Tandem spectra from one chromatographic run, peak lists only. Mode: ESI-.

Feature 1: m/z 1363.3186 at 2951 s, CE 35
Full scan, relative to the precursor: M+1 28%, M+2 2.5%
{"x": [635.1530, 635.7804, 636.4176, 637.2321, 638.1926, 678.8646, 680.1113, 681.1345, 1282.7192, 1319.3622, 1344.3066], "abundance": [23, 24, 48, 100, 19, 36, 15, 10, 24, 9, 20]}

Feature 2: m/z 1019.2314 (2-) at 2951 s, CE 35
{"x": [843.3767, 844.3230, 870.5129, 946.1855], "abundance": [100, 66, 41, 82]}

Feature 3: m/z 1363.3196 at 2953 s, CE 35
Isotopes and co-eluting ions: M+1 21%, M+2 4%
{"x": [680.4792, 682.1221, 1051.3096, 1318.3167], "abundance": [56, 31, 25, 100]}

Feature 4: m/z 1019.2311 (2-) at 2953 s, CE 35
{"x": [844.6700, 856.2117], "abundance": [100, 45]}

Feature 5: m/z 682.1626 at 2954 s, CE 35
{"x": [505.3320, 601.4794, 621.4188, 636.1877, 637.2342, 638.1944, 645.2322, 663.3901, 664.2762], "abundance": [4, 3, 4, 8, 51, 100, 3, 8, 3]}

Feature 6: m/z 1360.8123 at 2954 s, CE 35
{"x": [635.1481, 636.2079, 678.8839, 679.8337], "abundance": [100, 89, 41, 31]}

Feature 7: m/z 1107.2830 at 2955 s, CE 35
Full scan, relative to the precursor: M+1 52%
{"x": [605.2250, 930.5167, 952.5298, 991.4384, 1066.9448, 1087.2939], "abundance": [43, 100, 31, 40, 24, 28]}

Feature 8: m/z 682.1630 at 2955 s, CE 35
{"x": [313.1773, 392.1645, 417.5079, 467.4790, 481.2908, 487.0389, 505.3223, 506.5136, 558.2541, 583.4375, 594.6069, 601.2762, 609.2743, 618.9486, 619.5922, 633.4168, 635.3001, 637.2717, 638.3104, 639.2095, 649.1393, 650.3395, 663.4195, 664.5605], "abundance": [2, 7, 9, 3, 5, 2, 13, 3, 3, 4, 4, 2, 4, 3, 3, 3, 3, 50, 100, 3, 4, 2, 16, 9]}

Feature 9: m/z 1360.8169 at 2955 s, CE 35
{"x": [635.1257, 636.1726, 678.8278, 679.8338], "abundance": [100, 93, 40, 30]}

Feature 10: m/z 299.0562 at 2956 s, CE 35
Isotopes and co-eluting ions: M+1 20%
{"x": [284.0960], "abundance": [100]}

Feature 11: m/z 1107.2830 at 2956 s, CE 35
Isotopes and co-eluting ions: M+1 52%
{"x": [864.1104], "abundance": [100]}

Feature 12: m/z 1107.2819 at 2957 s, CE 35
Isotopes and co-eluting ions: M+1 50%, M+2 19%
{"x": [643.5318, 1088.1453], "abundance": [100, 35]}

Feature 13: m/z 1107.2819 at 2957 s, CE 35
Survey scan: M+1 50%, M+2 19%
{"x": [975.5962], "abundance": [100]}

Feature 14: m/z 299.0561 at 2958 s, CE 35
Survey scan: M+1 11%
{"x": [284.0108], "abundance": [100]}

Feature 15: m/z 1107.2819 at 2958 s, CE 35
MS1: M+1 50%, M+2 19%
{"x": [863.3314, 1065.3011], "abundance": [70, 100]}

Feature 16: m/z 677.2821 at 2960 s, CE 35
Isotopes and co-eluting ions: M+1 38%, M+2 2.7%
{"x": [419.4388, 429.4650, 487.0807, 491.4486, 583.4921, 585.2574, 617.2920, 627.3351, 645.1118, 659.2869], "abundance": [2, 5, 4, 7, 8, 16, 100, 2, 83, 39]}

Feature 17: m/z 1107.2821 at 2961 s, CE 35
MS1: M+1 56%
{"x": [622.4163, 743.4939], "abundance": [77, 100]}

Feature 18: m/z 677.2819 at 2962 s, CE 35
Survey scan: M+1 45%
{"x": [520.3329, 583.3959, 585.2309, 617.2597, 627.2972, 645.3098, 659.2524], "abundance": [5, 3, 21, 78, 16, 100, 22]}

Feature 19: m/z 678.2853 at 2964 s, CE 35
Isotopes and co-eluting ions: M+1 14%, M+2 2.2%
{"x": [489.2037, 520.1185, 521.4164, 542.2085, 584.3726, 586.0419, 617.2379, 618.3359, 627.9818, 645.2927, 646.3481, 659.2492, 660.2423], "abundance": [4, 5, 5, 4, 3, 26, 24, 73, 12, 40, 100, 10, 19]}

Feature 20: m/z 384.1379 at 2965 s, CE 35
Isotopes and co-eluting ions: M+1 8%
{"x": [164.0527, 165.1194, 179.1677, 180.1387], "abundance": [23, 25, 100, 81]}

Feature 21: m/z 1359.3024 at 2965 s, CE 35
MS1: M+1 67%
{"x": [634.9506, 1184.5128, 1341.4257], "abundance": [41, 31, 100]}

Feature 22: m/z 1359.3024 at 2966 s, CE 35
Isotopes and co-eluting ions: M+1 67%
{"x": [594.0728, 635.2166, 678.6305, 679.2660, 896.3047, 1315.2590, 1340.0629], "abundance": [14, 27, 100, 10, 40, 12, 17]}

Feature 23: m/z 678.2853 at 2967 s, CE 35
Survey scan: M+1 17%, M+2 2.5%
{"x": [520.1954, 521.1823, 542.3519, 584.3846, 585.4198, 586.2386, 617.2372, 618.3025, 627.3760, 628.3442, 645.3561, 646.3091, 659.2169, 660.2489], "abundance": [5, 5, 5, 3, 14, 16, 44, 76, 7, 17, 61, 100, 11, 23]}

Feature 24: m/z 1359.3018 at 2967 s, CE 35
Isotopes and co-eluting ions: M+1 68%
{"x": [635.6791], "abundance": [100]}

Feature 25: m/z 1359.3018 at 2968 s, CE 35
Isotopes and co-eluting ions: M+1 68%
{"x": [575.1708, 593.1648, 635.1719, 678.8601], "abundance": [4, 6, 100, 33]}

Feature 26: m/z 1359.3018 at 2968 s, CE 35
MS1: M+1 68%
{"x": [575.2151, 576.2461, 593.1423, 594.2223, 635.0929, 636.1583, 678.8199, 679.8485], "abundance": [7, 4, 7, 5, 100, 90, 32, 24]}

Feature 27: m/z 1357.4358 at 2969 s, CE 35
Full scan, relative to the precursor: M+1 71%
{"x": [1026.6115, 1237.5400, 1339.2197], "abundance": [61, 35, 100]}

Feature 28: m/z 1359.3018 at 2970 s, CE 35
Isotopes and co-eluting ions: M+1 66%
{"x": [575.1880, 576.2172, 593.2477, 594.2310, 635.1215, 636.1285, 678.8514, 679.9092], "abundance": [9, 6, 7, 6, 100, 74, 26, 17]}

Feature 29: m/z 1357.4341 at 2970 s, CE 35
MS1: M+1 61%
{"x": [751.0816, 1213.8923], "abundance": [100, 64]}

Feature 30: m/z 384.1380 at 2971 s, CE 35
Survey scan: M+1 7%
{"x": [163.9862, 165.0413, 178.9868, 180.0527], "abundance": [28, 17, 98, 100]}

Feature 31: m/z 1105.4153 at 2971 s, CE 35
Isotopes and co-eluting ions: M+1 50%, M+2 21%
{"x": [489.3949, 559.2277, 591.0397, 878.6274, 925.4717, 929.2817, 941.7123, 1018.4385, 1085.8978, 1087.3142], "abundance": [73, 34, 33, 27, 77, 31, 31, 42, 69, 100]}

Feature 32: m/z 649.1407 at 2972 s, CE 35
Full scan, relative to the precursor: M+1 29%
{"x": [299.1060, 397.1971, 405.2065, 472.2809, 473.3798, 475.8776, 487.3065, 492.2992, 496.0870, 505.6100, 523.2374, 524.5499, 542.4110, 559.2704, 568.2797, 569.4703, 574.5038, 587.3689, 588.3458, 589.2489, 590.2911, 605.2618, 607.2421, 612.7393, 629.7875, 630.5176, 631.3270, 632.3506], "abundance": [13, 19, 13, 14, 100, 12, 25, 10, 14, 19, 12, 9, 15, 10, 19, 18, 9, 30, 12, 57, 9, 35, 50, 31, 28, 32, 75, 14]}

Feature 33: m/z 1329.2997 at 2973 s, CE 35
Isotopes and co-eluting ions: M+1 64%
{"x": [415.3147, 473.2819, 489.2368, 520.2450, 540.8847, 542.3557, 584.5255, 585.3260, 586.2836, 601.5235, 605.3374, 606.2015, 617.1836, 618.3356, 627.3115, 635.3201, 645.2870, 646.3919, 648.2529, 659.1995, 677.2731, 678.3149, 835.3082, 1252.0463, 1283.2831, 1284.2981, 1295.8290], "abundance": [2, 6, 4, 4, 12, 8, 4, 13, 9, 6, 24, 11, 18, 14, 4, 5, 40, 15, 4, 3, 96, 100, 3, 3, 6, 4, 8]}

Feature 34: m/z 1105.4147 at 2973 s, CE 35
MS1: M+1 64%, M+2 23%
{"x": [399.1329, 499.3336, 549.3684, 559.2719, 587.0326, 600.8171, 733.4089, 747.4998, 803.3820, 835.2781, 929.4703, 951.4464, 1045.4399, 1061.4624, 1065.9115, 1085.9736, 1087.2483], "abundance": [17, 21, 45, 55, 27, 22, 20, 21, 20, 20, 45, 55, 75, 30, 48, 50, 100]}

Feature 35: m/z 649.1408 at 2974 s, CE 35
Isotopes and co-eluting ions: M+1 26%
{"x": [311.2059, 313.2689, 417.9709, 455.5279, 467.9285, 473.3098, 487.4811, 490.3217, 491.4096, 499.3999, 508.2839, 559.4867, 568.3369, 569.2568, 577.2258, 586.6870, 587.5296, 588.3750, 589.3646, 599.1406, 603.5104, 605.2396, 606.5220, 607.3132, 613.2906, 617.2510, 630.1962, 631.2657], "abundance": [8, 7, 8, 4, 11, 41, 6, 12, 5, 4, 12, 5, 6, 11, 9, 5, 12, 5, 66, 7, 5, 95, 13, 64, 41, 5, 26, 100]}

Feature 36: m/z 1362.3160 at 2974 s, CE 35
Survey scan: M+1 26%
{"x": [442.1906, 574.9968, 576.1136, 577.3434, 593.1480, 594.1210, 595.0180, 635.0938, 636.0833, 637.0834, 679.0416, 679.8209, 681.1470, 729.6622, 1033.4302, 1165.3745, 1220.1165, 1317.3746, 1330.6174, 1343.4822], "abundance": [4, 44, 19, 15, 15, 14, 14, 100, 99, 98, 13, 23, 34, 4, 3, 4, 9, 3, 3, 5]}

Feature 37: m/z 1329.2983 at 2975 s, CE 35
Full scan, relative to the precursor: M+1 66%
{"x": [400.3358, 403.1719, 489.3686, 490.0379, 520.1557, 542.6276, 558.1633, 563.2856, 584.1041, 585.2941, 586.2289, 605.2064, 606.1896, 617.2825, 618.1408, 628.3947, 645.3611, 646.2527, 648.3875, 659.2430, 660.1960, 675.3622, 676.5632, 677.2821, 678.2828, 1241.0724, 1283.9332, 1296.5397], "abundance": [2, 4, 3, 4, 4, 13, 3, 5, 10, 6, 6, 28, 36, 5, 18, 4, 20, 18, 2, 5, 13, 2, 6, 92, 100, 7, 19, 2]}

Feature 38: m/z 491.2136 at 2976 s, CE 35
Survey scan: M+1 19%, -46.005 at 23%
{"x": [156.9275, 159.1216, 161.0005, 175.0004, 207.1906, 237.0096, 249.0887, 311.3398, 315.0826, 335.0441, 337.1871, 347.1014, 373.2466, 429.2958, 431.3744, 445.3486, 447.0511, 455.2240, 472.5358, 473.2752], "abundance": [5, 3, 6, 19, 3, 2, 3, 4, 13, 100, 8, 4, 6, 6, 15, 17, 2, 2, 9, 40]}

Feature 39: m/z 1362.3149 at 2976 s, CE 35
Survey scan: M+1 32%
{"x": [574.9387, 577.4371, 593.4110, 595.3635, 622.4490, 634.5514, 635.2592, 636.2119, 637.2698, 678.6468, 679.3060, 680.8160, 798.4142, 954.2782, 1038.0623, 1255.6210, 1301.8276, 1317.1672, 1343.2064], "abundance": [17, 5, 14, 28, 28, 12, 100, 89, 54, 28, 10, 59, 13, 12, 5, 11, 6, 31, 5]}

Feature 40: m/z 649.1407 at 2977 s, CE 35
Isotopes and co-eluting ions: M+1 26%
{"x": [215.1281, 407.2856, 455.6617, 457.4589, 473.4019, 474.1178, 475.6944, 487.2654, 488.4444, 505.5136, 506.3772, 544.2442, 545.4928, 547.4393, 570.4482, 572.3156, 587.1202, 588.2161, 590.1088, 604.3683, 606.2816, 608.1111, 614.3168, 619.0961, 619.8539, 631.7418, 632.3678, 635.9332], "abundance": [12, 28, 37, 17, 64, 48, 12, 35, 12, 12, 29, 22, 16, 21, 17, 18, 29, 30, 88, 14, 20, 30, 49, 28, 22, 38, 100, 15]}

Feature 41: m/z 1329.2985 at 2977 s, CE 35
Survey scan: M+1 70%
{"x": [584.5137, 604.9965, 606.0997, 618.4318, 634.8822, 636.1821, 649.1355, 683.1701, 945.6687, 960.4203, 1159.1841, 1231.6062, 1240.0402, 1312.4951], "abundance": [24, 19, 15, 21, 100, 39, 27, 32, 12, 10, 34, 43, 28, 21]}

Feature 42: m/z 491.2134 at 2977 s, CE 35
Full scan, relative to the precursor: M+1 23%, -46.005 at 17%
{"x": [154.9764, 160.9232, 175.0610, 196.9855, 257.2583, 275.1381, 296.2773, 315.1924, 335.1251, 347.2627, 353.2040, 355.1151, 373.1516, 389.0815, 402.1803, 403.1644, 413.1502, 429.3998, 431.2799, 437.2918, 445.2354, 447.5480, 449.3002, 455.3234, 473.1800], "abundance": [3, 4, 40, 4, 2, 6, 3, 8, 100, 12, 2, 5, 4, 4, 4, 3, 8, 13, 34, 3, 28, 4, 12, 4, 65]}

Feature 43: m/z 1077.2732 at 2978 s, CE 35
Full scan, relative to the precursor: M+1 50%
{"x": [371.1337, 388.9795, 415.3944, 563.3474, 607.4994, 665.0793, 667.7294, 709.3065, 721.2449, 739.3031, 751.2574, 800.3860, 824.9958, 858.5789, 933.5730, 939.4531, 975.4397, 1015.2283, 1033.3430, 1043.5121, 1055.1836], "abundance": [33, 19, 38, 11, 9, 29, 12, 69, 27, 13, 100, 12, 11, 11, 12, 24, 27, 25, 9, 11, 13]}

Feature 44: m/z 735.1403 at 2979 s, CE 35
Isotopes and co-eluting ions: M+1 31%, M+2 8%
{"x": [229.0138, 269.1541, 349.1625, 393.1141, 405.2730, 491.4199, 530.9969, 546.2213, 558.3862, 559.3550, 562.4563, 563.3495, 565.4839, 585.7971, 591.1606, 605.5085, 613.5145, 615.4543, 633.4284, 647.1313, 649.0612, 675.7215, 689.2443, 691.1033, 698.8422, 704.2729, 716.3087, 717.3467], "abundance": [5, 5, 5, 6, 3, 5, 10, 8, 9, 56, 7, 10, 6, 7, 17, 3, 6, 4, 5, 100, 82, 4, 8, 63, 12, 18, 41, 17]}

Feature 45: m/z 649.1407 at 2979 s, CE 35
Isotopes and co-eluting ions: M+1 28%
{"x": [335.3056, 429.1586, 472.3535, 473.4363, 486.3608, 487.4307, 488.7214, 491.1111, 505.6171, 506.3116, 517.2538, 518.2849, 520.1086, 529.1983, 530.0966, 564.4340, 583.9435, 589.0117, 590.2538, 606.1975, 608.2995, 614.3129, 631.3919, 636.2936], "abundance": [5, 13, 4, 31, 8, 25, 12, 4, 4, 7, 29, 9, 9, 7, 9, 4, 7, 11, 100, 6, 31, 8, 52, 4]}

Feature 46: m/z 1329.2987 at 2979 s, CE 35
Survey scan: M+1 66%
{"x": [581.6215, 587.5071, 627.1962, 628.2677, 634.9587, 635.5980, 677.3824, 678.3480, 678.9569, 680.5461, 828.4528, 843.0115, 975.0215, 1209.3982, 1240.4044], "abundance": [22, 45, 14, 21, 100, 7, 33, 64, 12, 48, 36, 16, 25, 11, 19]}

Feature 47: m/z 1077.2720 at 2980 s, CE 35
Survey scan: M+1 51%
{"x": [351.2496, 575.1204, 625.4919, 628.3253, 631.4608, 679.0595, 707.3075, 709.4429, 751.2468, 1031.7363, 1032.5289], "abundance": [69, 26, 16, 35, 28, 42, 33, 27, 100, 88, 70]}

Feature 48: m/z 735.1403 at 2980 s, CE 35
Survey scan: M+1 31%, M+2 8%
{"x": [269.1360, 270.2222, 379.2279, 447.4025, 522.2676, 531.4667, 552.0612, 559.2990, 560.4919, 562.9109, 563.5725, 571.1457, 574.7015, 591.3246, 613.1957, 631.2919, 633.5174, 645.3353, 647.4545, 648.2664, 649.2354, 650.3393, 672.4992, 675.1459, 683.3349, 691.0563, 692.2034, 717.3739], "abundance": [12, 7, 4, 6, 7, 10, 5, 32, 26, 8, 6, 6, 5, 42, 11, 4, 5, 7, 21, 95, 4, 21, 11, 13, 6, 22, 9, 100]}

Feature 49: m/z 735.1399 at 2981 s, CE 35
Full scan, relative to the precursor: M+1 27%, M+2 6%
{"x": [647.1489], "abundance": [100]}

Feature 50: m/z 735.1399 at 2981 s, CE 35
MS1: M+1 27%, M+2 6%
{"x": [404.2389, 447.1995, 499.4166, 517.6017, 546.1457, 559.2223, 560.4415, 561.6018, 563.2042, 581.3364, 591.4039, 633.5247, 646.4086, 647.1898, 648.2930, 650.1701, 654.9549, 674.4803, 675.4641, 690.4205, 691.5495, 692.3101, 695.8489, 699.5231, 705.0655, 715.0654, 717.4340, 718.8491], "abundance": [8, 9, 32, 11, 14, 64, 66, 20, 11, 24, 100, 14, 12, 11, 91, 18, 12, 16, 12, 24, 33, 11, 13, 9, 20, 9, 44, 10]}

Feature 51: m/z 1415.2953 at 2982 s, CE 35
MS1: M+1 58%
{"x": [704.5441, 1323.8722, 1365.5763, 1371.4287], "abundance": [89, 57, 100, 64]}

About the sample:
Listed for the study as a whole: Petroselinum crispum, blank sample
Acquired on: LTQ-FT (Thermo Fisher Scientific)
Sample: cultivar: Paramount; tissue: shoot; organism: Petroselinum crispum; treatment: greenhouse grown
Title: LC-MS analysis of parsley
